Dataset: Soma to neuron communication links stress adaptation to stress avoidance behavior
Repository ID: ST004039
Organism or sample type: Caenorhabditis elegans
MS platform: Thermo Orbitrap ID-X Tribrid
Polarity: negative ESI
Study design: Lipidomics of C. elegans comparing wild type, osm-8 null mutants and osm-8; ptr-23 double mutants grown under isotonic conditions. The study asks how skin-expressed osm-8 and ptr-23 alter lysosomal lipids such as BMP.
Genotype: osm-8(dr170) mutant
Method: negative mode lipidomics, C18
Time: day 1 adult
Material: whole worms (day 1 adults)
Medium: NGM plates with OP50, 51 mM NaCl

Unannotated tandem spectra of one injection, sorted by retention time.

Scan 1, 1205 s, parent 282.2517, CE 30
```
83.0495 [6]
105.0172 [5]
246.8961 [5]
282.2522 [100]
```

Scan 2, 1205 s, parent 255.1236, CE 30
```
173.0461 [100]
255.1250 [90]
```

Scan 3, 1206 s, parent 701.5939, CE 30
```
106.9474 [16]
198.9959 [16]
641.5749 [100]
642.5812 [25]
```

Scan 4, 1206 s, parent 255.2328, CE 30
```
255.1232 [1]
255.1609 [1]
255.1994 [5]
255.2327 [100]
255.2868 [1]
255.3037 [1]
```

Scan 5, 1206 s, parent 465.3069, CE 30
```
59.0138 [100]
60.0708 [5]
61.9882 [6]
405.2865 [33]
```

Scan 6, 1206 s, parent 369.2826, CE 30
```
58.6695 [11]
59.0138 [24]
61.8225 [12]
79.7550 [13]
99.0091 [14]
169.5363 [13]
174.4435 [11]
222.5600 [12]
266.6393 [11]
279.3723 [11]
369.2819 [100]
```

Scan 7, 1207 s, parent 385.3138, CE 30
```
56.0271 [24]
59.0138 [58]
122.0530 [24]
369.2829 [100]
385.3110 [57]
```

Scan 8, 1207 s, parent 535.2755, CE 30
```
59.0140 [81]
61.9881 [100]
99.0454 [72]
103.8680 [68]
270.2601 [66]
398.4124 [77]
436.3201 [71]
```

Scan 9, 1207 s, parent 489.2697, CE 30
```
58.2904 [100]
65.6560 [70]
73.5318 [76]
74.2989 [88]
87.0086 [99]
89.4471 [76]
92.6214 [76]
114.0048 [80]
136.2499 [80]
178.6445 [79]
188.6231 [90]
305.4013 [84]
```

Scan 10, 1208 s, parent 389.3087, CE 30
```
59.0139 [100]
87.0085 [1]
369.2831 [2]
```

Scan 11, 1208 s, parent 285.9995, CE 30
```
59.0138 [100]
62.3067 [10]
74.7345 [11]
88.1971 [12]
92.6998 [10]
99.4517 [11]
177.8812 [10]
```

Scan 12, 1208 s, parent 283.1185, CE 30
```
282.2523 [1]
283.1982 [1]
283.2641 [100]
```

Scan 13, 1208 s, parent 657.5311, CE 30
```
86.9808 [95]
90.1809 [98]
174.9678 [100]
525.6506 [91]
```

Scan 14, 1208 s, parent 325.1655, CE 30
```
64.9528 [30]
325.1698 [100]
```

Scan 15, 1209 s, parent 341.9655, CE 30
```
59.0139 [23]
68.9961 [22]
112.9853 [100]
```

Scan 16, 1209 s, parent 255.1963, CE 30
```
173.0455 [12]
255.1995 [100]
```

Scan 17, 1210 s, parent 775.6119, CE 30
```
361.6802 [6]
697.2003 [7]
715.5925 [100]
716.5952 [24]
```

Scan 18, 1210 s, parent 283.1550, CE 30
```
283.1988 [1]
283.2641 [100]
283.3465 [1]
```

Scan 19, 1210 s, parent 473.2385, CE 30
```
59.0139 [100]
61.9885 [23]
64.9681 [23]
72.0916 [24]
151.9094 [21]
428.7852 [22]
```

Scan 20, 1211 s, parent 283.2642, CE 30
```
283.1981 [1]
283.2641 [100]
283.3281 [1]
283.3465 [1]
```

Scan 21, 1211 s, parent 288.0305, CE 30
```
59.0138 [100]
60.0171 [1]
185.9622 [4]
203.9730 [12]
227.9731 [17]
228.9823 [4]
```

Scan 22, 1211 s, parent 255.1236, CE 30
```
255.1623 [1]
255.1990 [5]
255.2326 [100]
```

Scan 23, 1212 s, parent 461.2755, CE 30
```
58.7834 [23]
59.0139 [100]
68.7324 [22]
111.1768 [29]
112.8380 [22]
```

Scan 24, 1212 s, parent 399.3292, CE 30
```
59.0138 [100]
134.8963 [34]
350.2441 [45]
383.3011 [84]
```

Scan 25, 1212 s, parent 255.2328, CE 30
```
173.0452 [1]
255.2327 [100]
```

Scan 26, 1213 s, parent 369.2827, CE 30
```
59.0138 [21]
99.0089 [27]
172.1488 [9]
369.2836 [100]
```

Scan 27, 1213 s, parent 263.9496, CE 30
```
109.8326 [92]
146.8823 [100]
```

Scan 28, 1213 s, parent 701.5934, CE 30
```
74.0098 [19]
100.9345 [22]
108.0502 [19]
117.8645 [20]
175.8480 [18]
234.8889 [20]
579.6620 [24]
632.5678 [26]
641.5774 [100]
642.5745 [26]
```

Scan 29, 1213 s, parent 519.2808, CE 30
```
59.0139 [100]
134.0258 [37]
154.0468 [38]
259.7713 [39]
```

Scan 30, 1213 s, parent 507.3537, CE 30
```
59.0137 [100]
61.9881 [47]
119.1296 [41]
243.0050 [41]
447.3389 [50]
472.0543 [50]
```
